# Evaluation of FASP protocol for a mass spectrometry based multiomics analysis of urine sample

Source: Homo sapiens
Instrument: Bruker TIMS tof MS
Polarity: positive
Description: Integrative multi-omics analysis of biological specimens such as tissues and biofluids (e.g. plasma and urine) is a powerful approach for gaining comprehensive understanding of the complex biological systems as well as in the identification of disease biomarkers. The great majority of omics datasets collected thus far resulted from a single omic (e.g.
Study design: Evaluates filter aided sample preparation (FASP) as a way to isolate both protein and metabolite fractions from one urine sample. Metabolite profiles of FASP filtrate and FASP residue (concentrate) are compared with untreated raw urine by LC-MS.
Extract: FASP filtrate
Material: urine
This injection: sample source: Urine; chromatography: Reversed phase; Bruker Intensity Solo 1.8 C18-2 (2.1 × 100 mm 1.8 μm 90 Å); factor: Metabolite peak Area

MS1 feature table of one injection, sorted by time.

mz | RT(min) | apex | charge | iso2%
297.217 | 9.18 | 6.5e3 | 1 | -
326.228 | 9.18 | 5.1e3 | 1 | -
473.246 | 9.18 | 4.5e3 | 1 | -
491.257 | 9.18 | 4.3e3 | 1 | -
319.222 | 9.18 | 3.6e3 | - | -
333.237 | 9.18 | 3.1e3 | - | -
94.031 | 9.18 | 2.4e3 | - | -
283.202 | 9.18 | 2.0e3 | - | -
290.138 | 9.18 | 1.8e3 | - | -
301.212 | 9.19 | 8.7e3 | - | -
603.304 | 9.19 | 7.0e3 | 1 | -
585.294 | 9.19 | 3.6e3 | 1 | 19
490.245 | 9.19 | 2.0e3 | - | -
295.202 | 9.21 | 6.0e3 | 1 | -
219.171 | 9.21 | 3.1e3 | 1 | -
478.164 | 9.22 | 8.4e3 | - | -
527.273 | 9.22 | 3.9e3 | 1 | -
700.381 | 9.22 | 3.4e3 | 1 | -
272.146 | 9.22 | 3.2e3 | - | -
223.093 | 9.23 | 2.0e3 | - | -
317.207 | 9.24 | 2.8e3 | - | -
115.053 | 9.24 | 2.1e3 | - | -
348.220 | 9.25 | 8.8e3 | - | -
269.186 | 9.25 | 6.0e3 | 1 | -
311.196 | 9.26 | 3.7e3 | - | -
161.057 | 9.26 | 2.0e3 | - | -
334.290 | 9.27 | 2.2e3 | 1 | -
350.235 | 9.28 | 4.9e3 | - | -
489.241 | 9.28 | 4.4e3 | - | -
450.170 | 9.28 | 3.6e3 | - | -
1065.513 | 9.28 | 2.1e3 | - | -
440.241 | 9.28 | 1.7e3 | - | -
262.234 | 9.28 | 3.1e3 | 1 | -
203.067 | 9.28 | 2.6e3 | - | -
320.145 | 9.28 | 2.0e3 | - | -
55.054 | 9.28 | 2.0e3 | - | -
479.168 | 9.29 | 2.7e3 | - | -
195.135 | 9.30 | 8.5e3 | 1 | -
213.146 | 9.30 | 8.2e3 | 1 | -
287.197 | 9.30 | 6.1e3 | 1 | -
251.176 | 9.30 | 2.4e3 | - | -
429.167 | 9.30 | 2.4e3 | - | -
265.104 | 9.30 | 1.9e3 | - | -
411.157 | 9.31 | 8.5e3 | 1 | -
389.176 | 9.31 | 3.8e3 | 1 | -
503.219 | 9.31 | 2.4e3 | 1 | -
253.151 | 9.32 | 2.0e3 | - | -
221.078 | 9.33 | 6.0e3 | 1 | -
170.058 | 9.33 | 4.0e3 | - | -
299.196 | 9.33 | 2.5e3 | 1 | -
225.107 | 9.33 | 2.0e3 | - | -
273.217 | 9.33 | 1.9e3 | - | -
541.125 | 9.34 | 6.6e3 | 1 | -
233.078 | 9.34 | 3.8e3 | - | -
307.092 | 9.34 | 3.7e3 | - | -
343.113 | 9.34 | 3.6e3 | - | -
519.143 | 9.34 | 3.3e3 | 1 | -
536.169 | 9.34 | 3.1e3 | 1 | -
76.038 | 9.34 | 2.8e3 | - | -
558.284 | 9.34 | 2.4e3 | - | -
501.133 | 9.34 | 2.3e3 | 1 | -
295.093 | 9.34 | 2.1e3 | - | -
255.062 | 9.34 | 1.9e3 | - | -
379.206 | 9.34 | 1.8e3 | - | -
200.126 | 9.35 | 4.6e3 | - | -
397.228 | 9.35 | 2.6e3 | 1 | -
579.174 | 9.35 | 2.5e3 | - | -
494.286 | 9.35 | 1.9e3 | - | -
289.212 | 9.37 | 5.5e3 | - | -
450.210 | 9.37 | 2.4e3 | 1 | -
543.284 | 9.38 | 7.0e3 | 1 | 10
500.279 | 9.38 | 6.2e3 | 1 | -
466.311 | 9.38 | 3.4e3 | 1 | -
229.122 | 9.38 | 3.1e3 | - | -
315.130 | 9.38 | 2.7e3 | 1 | -
483.252 | 9.38 | 2.5e3 | 1 | -
384.269 | 9.38 | 2.4e3 | - | -
505.234 | 9.39 | 9.4e3 | 1 | -
257.153 | 9.39 | 9.3e3 | 1 | 7
527.278 | 9.39 | 8.8e3 | 1 | 13
253.192 | 9.39 | 8.6e3 | - | -
430.225 | 9.39 | 4.8e3 | - | -
506.289 | 9.39 | 2.2e3 | 1 | -
412.279 | 9.39 | 2.0e3 | - | -
307.222 | 9.39 | 1.8e3 | - | -
602.291 | 9.40 | 8.4e3 | 1 | 10
204.084 | 9.40 | 7.0e3 | - | -
486.167 | 9.40 | 2.1e3 | - | -
297.176 | 9.41 | 2.4e3 | - | -
305.207 | 9.41 | 2.3e3 | - | -
253.177 | 9.41 | 1.7e3 | - | -
351.248 | 9.42 | 1.9e3 | 1 | -
489.225 | 9.42 | 1.9e3 | - | -
239.161 | 9.43 | 3.3e3 | - | -
263.160 | 9.43 | 2.4e3 | - | -
430.290 | 9.44 | 3.3e3 | - | -
254.195 | 9.44 | 2.1e3 | - | -
382.253 | 9.45 | 1.9e3 | - | -
449.246 | 9.45 | 1.8e3 | - | -
343.131 | 9.46 | 1.8e3 | - | -
462.170 | 9.47 | 7.2e3 | 1 | -
257.171 | 9.47 | 1.8e3 | - | -
421.105 | 9.48 | 3.4e3 | 1 | -
223.094 | 9.48 | 3.3e3 | - | -
518.289 | 9.48 | 2.2e3 | 1 | -
345.165 | 9.49 | 3.2e3 | 1 | -
468.217 | 9.50 | 1.8e3 | - | -
339.118 | 9.51 | 2.0e3 | 1 | -
181.083 | 9.52 | 2.8e3 | - | -
450.210 | 9.52 | 2.6e3 | 1 | -
529.256 | 9.52 | 1.8e3 | - | -
555.139 | 9.52 | 1.8e3 | 1 | -
259.129 | 9.53 | 2.5e3 | - | -
457.199 | 9.53 | 2.2e3 | 1 | -
277.140 | 9.54 | 8.2e3 | 1 | -
165.089 | 9.54 | 4.9e3 | 1 | -
279.155 | 9.54 | 3.1e3 | - | -
241.177 | 9.54 | 2.1e3 | - | -
507.216 | 9.54 | 2.1e3 | 1 | -
454.177 | 9.55 | 3.8e3 | 1 | 15
201.052 | 9.55 | 3.7e3 | - | -
284.125 | 9.55 | 2.1e3 | - | -
302.171 | 9.56 | 4.7e3 | 1 | -
307.158 | 9.56 | 2.9e3 | - | -
477.168 | 9.56 | 2.4e3 | - | -
268.151 | 9.56 | 2.3e3 | - | -
335.181 | 9.56 | 1.8e3 | 1 | -
237.107 | 9.56 | 1.7e3 | - | -
237.145 | 9.57 | 5.2e3 | - | -
311.157 | 9.57 | 4.6e3 | - | -
334.124 | 9.57 | 4.3e3 | 1 | -
477.189 | 9.57 | 3.6e3 | - | -
318.206 | 9.57 | 3.2e3 | - | -
356.239 | 9.57 | 1.8e3 | - | -
147.075 | 9.57 | 1.7e3 | - | -
363.212 | 9.58 | 4.0e3 | - | -
453.168 | 9.59 | 2.5e3 | - | -
498.263 | 9.60 | 4.7e3 | 1 | -
503.219 | 9.61 | 6.0e3 | 1 | -
305.207 | 9.61 | 4.3e3 | 1 | -
215.161 | 9.61 | 2.1e3 | - | -
220.094 | 9.61 | 1.7e3 | - | -
466.246 | 9.62 | 2.3e3 | - | -
260.255 | 9.63 | 2.8e3 | 1 | -
261.145 | 9.63 | 1.8e3 | - | -
333.238 | 9.64 | 4.4e3 | 1 | -
315.228 | 9.64 | 3.9e3 | - | -
510.271 | 9.64 | 3.1e3 | - | -
197.078 | 9.64 | 2.2e3 | - | -
463.227 | 9.65 | 9.7e3 | 1 | -
549.260 | 9.65 | 4.1e3 | - | -
269.186 | 9.65 | 3.2e3 | - | -
553.287 | 9.65 | 2.3e3 | - | -
269.171 | 9.65 | 2.1e3 | - | -
547.244 | 9.65 | 2.5e3 | 1 | -
331.222 | 9.66 | 6.2e3 | 1 | -
201.161 | 9.66 | 3.2e3 | - | -
541.268 | 9.66 | 3.0e3 | 1 | -
268.097 | 9.66 | 2.7e3 | 1 | -
349.233 | 9.67 | 7.8e3 | 1 | -
525.263 | 9.67 | 5.3e3 | 1 | -
327.118 | 9.68 | 1.7e3 | - | -
237.182 | 9.69 | 8.8e3 | - | -
465.242 | 9.69 | 7.5e3 | - | -
466.311 | 9.69 | 3.0e3 | 1 | -
399.196 | 9.69 | 2.9e3 | - | -
453.203 | 9.70 | 2.8e3 | 1 | -
413.211 | 9.70 | 2.5e3 | - | -
72.080 | 9.70 | 1.8e3 | - | -
232.983 | 9.71 | 3.4e3 | - | -
236.125 | 9.71 | 1.7e3 | - | -
490.201 | 9.72 | 9.3e3 | 1 | -
237.145 | 9.72 | 6.6e3 | 1 | -
223.166 | 9.72 | 5.6e3 | - | -
395.201 | 9.72 | 2.6e3 | - | -
164.035 | 9.72 | 1.8e3 | - | -
340.244 | 9.73 | 7.1e3 | 1 | -
219.171 | 9.73 | 3.5e3 | - | -
435.193 | 9.73 | 2.7e3 | - | -
297.217 | 9.73 | 2.0e3 | - | -
550.262 | 9.73 | 1.9e3 | - | -
547.137 | 9.74 | 6.9e3 | 1 | 10
413.175 | 9.74 | 4.3e3 | 1 | -
492.216 | 9.74 | 3.5e3 | 1 | -
544.304 | 9.74 | 2.6e3 | 1 | -
496.157 | 9.74 | 2.5e3 | 1 | -
378.223 | 9.74 | 2.5e3 | - | -
403.225 | 9.74 | 2.5e3 | 1 | -
306.133 | 9.75 | 4.5e3 | 1 | -
397.108 | 9.75 | 2.9e3 | - | -
146.025 | 9.75 | 2.0e3 | - | -
204.084 | 9.76 | 5.5e3 | - | -
180.099 | 9.76 | 2.5e3 | - | -
260.128 | 9.76 | 2.5e3 | - | -
428.310 | 9.76 | 1.8e3 | - | -
173.058 | 9.76 | 1.8e3 | - | -
602.291 | 9.77 | 6.5e3 | 1 | 12
557.119 | 9.77 | 3.9e3 | 1 | -
288.122 | 9.77 | 3.3e3 | 1 | -
328.115 | 9.77 | 2.5e3 | 1 | -
355.132 | 9.77 | 2.2e3 | 1 | 33
439.188 | 9.78 | 3.4e3 | - | -
478.165 | 9.78 | 3.1e3 | - | -
480.215 | 9.79 | 7.6e3 | - | -
448.300 | 9.79 | 2.0e3 | - | -
529.288 | 9.79 | 1.9e3 | 1 | -
318.169 | 9.79 | 3.4e3 | - | -
303.174 | 9.79 | 1.9e3 | - | -
624.330 | 9.80 | 6.3e3 | 1 | -
371.108 | 9.80 | 2.0e3 | - | -
367.131 | 9.82 | 1.8e3 | - | -
202.141 | 9.84 | 6.4e3 | - | -
114.126 | 9.84 | 6.3e3 | - | -
156.136 | 9.84 | 4.7e3 | - | -
221.078 | 9.84 | 2.3e3 | - | -
224.123 | 9.85 | 5.7e3 | - | -
160.131 | 9.85 | 3.8e3 | - | -
534.321 | 9.85 | 3.2e3 | 1 | -
325.244 | 9.85 | 3.1e3 | 1 | -
55.053 | 9.85 | 2.4e3 | - | -
239.161 | 9.85 | 2.1e3 | - | -
272.088 | 9.86 | 2.4e3 | 1 | -
184.131 | 9.86 | 1.8e3 | - | -
115.053 | 9.87 | 2.9e3 | - | -
259.169 | 9.87 | 1.9e3 | - | -
302.171 | 9.88 | 8.8e3 | - | -
312.080 | 9.88 | 7.8e3 | 1 | -
304.187 | 9.88 | 2.9e3 | - | -
500.183 | 9.89 | 2.6e3 | - | -
481.218 | 9.90 | 2.2e3 | - | -
353.152 | 9.90 | 1.9e3 | - | -
384.269 | 9.91 | 2.4e3 | 1 | -
329.153 | 9.91 | 1.9e3 | - | -
310.161 | 9.93 | 2.2e3 | - | -
569.119 | 9.94 | 7.0e3 | 1 | -
303.192 | 9.94 | 3.0e3 | - | -
547.137 | 9.94 | 2.9e3 | - | -
393.185 | 9.94 | 2.4e3 | 1 | -
215.068 | 9.94 | 1.9e3 | - | -
411.195 | 9.94 | 5.5e3 | 1 | 11
371.108 | 9.94 | 4.0e3 | 1 | -
185.057 | 9.94 | 3.9e3 | - | -
287.197 | 9.94 | 2.5e3 | - | -
255.207 | 9.95 | 3.6e3 | - | -
173.057 | 9.95 | 3.0e3 | - | -
335.087 | 9.95 | 2.8e3 | - | -
219.171 | 9.96 | 2.5e3 | 1 | -
251.124 | 9.98 | 2.6e3 | - | -
233.114 | 9.98 | 2.1e3 | - | -
529.255 | 9.98 | 1.9e3 | - | -
571.134 | 10.00 | 8.8e3 | 1 | 9
247.177 | 10.00 | 5.6e3 | - | -
613.387 | 10.00 | 4.1e3 | 1 | -
355.112 | 10.00 | 2.5e3 | 1 | -
233.078 | 10.02 | 7.2e3 | - | -
566.179 | 10.02 | 3.3e3 | 1 | -
271.202 | 10.02 | 3.3e3 | 1 | -
323.087 | 10.02 | 2.6e3 | 1 | -
180.100 | 10.02 | 2.5e3 | - | -
203.177 | 10.02 | 2.0e3 | - | -
263.161 | 10.02 | 1.9e3 | - | -
304.114 | 10.02 | 1.9e3 | - | -
463.227 | 10.02 | 1.8e3 | 1 | -
459.214 | 10.03 | 7.8e3 | 1 | -
225.182 | 10.03 | 4.6e3 | 1 | -
437.209 | 10.03 | 3.5e3 | 1 | -
189.161 | 10.03 | 3.1e3 | - | -
207.171 | 10.03 | 2.0e3 | - | -
217.156 | 10.03 | 2.0e3 | - | -
197.187 | 10.03 | 1.7e3 | - | -
401.212 | 10.04 | 7.6e3 | 1 | -
555.302 | 10.04 | 7.4e3 | 1 | -
243.192 | 10.04 | 3.1e3 | 1 | -
261.203 | 10.04 | 2.7e3 | 1 | -
305.182 | 10.04 | 2.6e3 | - | -
419.222 | 10.04 | 2.1e3 | - | -
404.192 | 10.05 | 1.9e3 | - | -
289.186 | 10.06 | 3.2e3 | - | -
381.207 | 10.06 | 2.4e3 | - | -
306.202 | 10.07 | 5.0e3 | - | -
476.186 | 10.07 | 4.2e3 | - | -
557.318 | 10.07 | 3.5e3 | 1 | -
256.260 | 10.10 | 3.1e3 | - | -
735.545 | 10.11 | 3.7e3 | 1 | 17
93.053 | 10.11 | 3.0e3 | - | -
296.252 | 10.11 | 2.0e3 | - | -
71.085 | 10.11 | 1.8e3 | - | -
363.196 | 10.12 | 2.3e3 | - | -
500.242 | 10.12 | 2.2e3 | 1 | -
205.177 | 10.13 | 5.5e3 | - | -
505.198 | 10.13 | 3.7e3 | - | -
289.176 | 10.13 | 3.3e3 | 1 | -
483.236 | 10.15 | 3.9e3 | - | -
303.080 | 10.15 | 2.1e3 | 1 | -
212.234 | 10.17 | 3.0e3 | - | -
230.673 | 10.17 | 1.9e3 | - | -
299.193 | 10.18 | 4.0e3 | 1 | -
255.207 | 10.18 | 3.0e3 | - | -
367.131 | 10.19 | 7.8e3 | 1 | -
367.215 | 10.19 | 3.0e3 | 1 | 13
285.164 | 10.19 | 2.5e3 | 1 | -
307.188 | 10.19 | 2.2e3 | - | -
249.107 | 10.20 | 1.8e3 | - | -
407.198 | 10.21 | 4.9e3 | - | -
531.303 | 10.21 | 4.5e3 | 1 | -
453.203 | 10.21 | 2.3e3 | 1 | -
299.233 | 10.21 | 2.3e3 | 1 | -
317.244 | 10.21 | 1.8e3 | - | -
288.286 | 10.22 | 3.9e3 | - | -
251.122 | 10.22 | 3.7e3 | 1 | -
237.182 | 10.22 | 2.7e3 | - | -
533.265 | 10.22 | 2.5e3 | 1 | -
362.322 | 10.22 | 2.4e3 | - | -
429.180 | 10.23 | 4.3e3 | 1 | -
199.019 | 10.23 | 3.2e3 | - | -
393.219 | 10.23 | 1.9e3 | - | -
301.195 | 10.24 | 2.7e3 | - | -
368.274 | 10.24 | 2.3e3 | 1 | -
371.142 | 10.24 | 1.7e3 | - | -
334.291 | 10.24 | 3.8e3 | 1 | -
537.260 | 10.24 | 1.7e3 | - | -
293.132 | 10.25 | 5.3e3 | - | -
289.212 | 10.25 | 4.7e3 | 1 | -
321.174 | 10.25 | 3.7e3 | 1 | -
344.275 | 10.27 | 2.4e3 | 1 | -
290.746 | 10.27 | 2.0e3 | - | -
253.141 | 10.27 | 1.9e3 | - | -
123.115 | 10.27 | 1.9e3 | - | -
242.245 | 10.28 | 3.6e3 | 1 | -
57.069 | 10.28 | 2.8e3 | - | -
139.146 | 10.28 | 2.4e3 | - | -
411.157 | 10.28 | 2.2e3 | 1 | -
62.059 | 10.28 | 1.9e3 | - | -
61.039 | 10.29 | 5.7e3 | - | -
177.037 | 10.29 | 5.0e3 | - | -
83.085 | 10.29 | 2.6e3 | - | -
377.150 | 10.29 | 1.7e3 | - | -
490.201 | 10.30 | 2.4e3 | - | -
295.148 | 10.31 | 4.2e3 | - | -
315.176 | 10.31 | 3.0e3 | 1 | -
159.027 | 10.31 | 2.6e3 | - | -
577.218 | 10.31 | 2.2e3 | - | -
511.283 | 10.31 | 1.9e3 | 1 | -
340.112 | 10.32 | 5.7e3 | 1 | -
379.206 | 10.32 | 2.5e3 | 1 | -
520.217 | 10.32 | 1.8e3 | - | -
465.242 | 10.33 | 3.4e3 | 1 | -
353.189 | 10.33 | 2.8e3 | - | -
321.202 | 10.33 | 2.7e3 | 1 | -
485.229 | 10.35 | 4.0e3 | 1 | -
476.186 | 10.35 | 2.4e3 | 1 | -
275.233 | 10.35 | 2.2e3 | - | -
491.255 | 10.36 | 2.6e3 | 1 | -
253.192 | 10.36 | 2.4e3 | - | -
226.177 | 10.36 | 2.2e3 | - | -
251.197 | 10.36 | 1.8e3 | - | -
266.169 | 10.37 | 5.1e3 | - | -
427.227 | 10.37 | 2.6e3 | - | -
409.216 | 10.37 | 2.1e3 | - | -
431.237 | 10.37 | 1.8e3 | 1 | -
271.202 | 10.38 | 4.0e3 | 1 | -
487.224 | 10.38 | 3.5e3 | - | -
81.069 | 10.38 | 2.9e3 | - | -
320.185 | 10.38 | 2.5e3 | - | -
201.052 | 10.38 | 2.3e3 | - | -
519.213 | 10.39 | 4.7e3 | - | -
357.274 | 10.39 | 3.4e3 | 1 | -
165.089 | 10.39 | 3.1e3 | 1 | -
197.078 | 10.39 | 2.3e3 | - | -
514.258 | 10.39 | 2.1e3 | 1 | -
318.130 | 10.40 | 4.6e3 | 1 | -
459.268 | 10.40 | 1.8e3 | - | -
288.286 | 10.41 | 7.1e3 | 1 | -
324.247 | 10.42 | 5.0e3 | - | -
495.216 | 10.42 | 1.8e3 | - | -
258.227 | 10.43 | 7.9e3 | 1 | -
573.330 | 10.44 | 5.2e3 | - | -
288.249 | 10.44 | 4.1e3 | 1 | -
536.284 | 10.44 | 3.7e3 | - | -
439.188 | 10.44 | 2.5e3 | - | -
433.252 | 10.45 | 3.3e3 | - | -
626.345 | 10.45 | 3.2e3 | 1 | -
258.239 | 10.45 | 6.4e3 | 1 | -
260.255 | 10.45 | 3.6e3 | 1 | -
242.245 | 10.45 | 2.0e3 | 1 | -
369.147 | 10.46 | 2.8e3 | 1 | -
355.204 | 10.49 | 2.1e3 | 1 | -
413.174 | 10.50 | 2.1e3 | 1 | -
224.125 | 10.51 | 2.6e3 | - | -
343.195 | 10.51 | 2.2e3 | - | -
323.180 | 10.51 | 1.8e3 | - | -
477.278 | 10.52 | 4.3e3 | - | -
451.263 | 10.52 | 2.7e3 | 1 | -
301.249 | 10.53 | 2.7e3 | - | -
283.238 | 10.53 | 2.4e3 | - | -
267.119 | 10.53 | 1.9e3 | - | -
315.130 | 10.57 | 2.0e3 | - | -
368.184 | 10.58 | 7.4e3 | 1 | 7
272.255 | 10.58 | 7.3e3 | 1 | -
405.258 | 10.58 | 3.4e3 | - | -
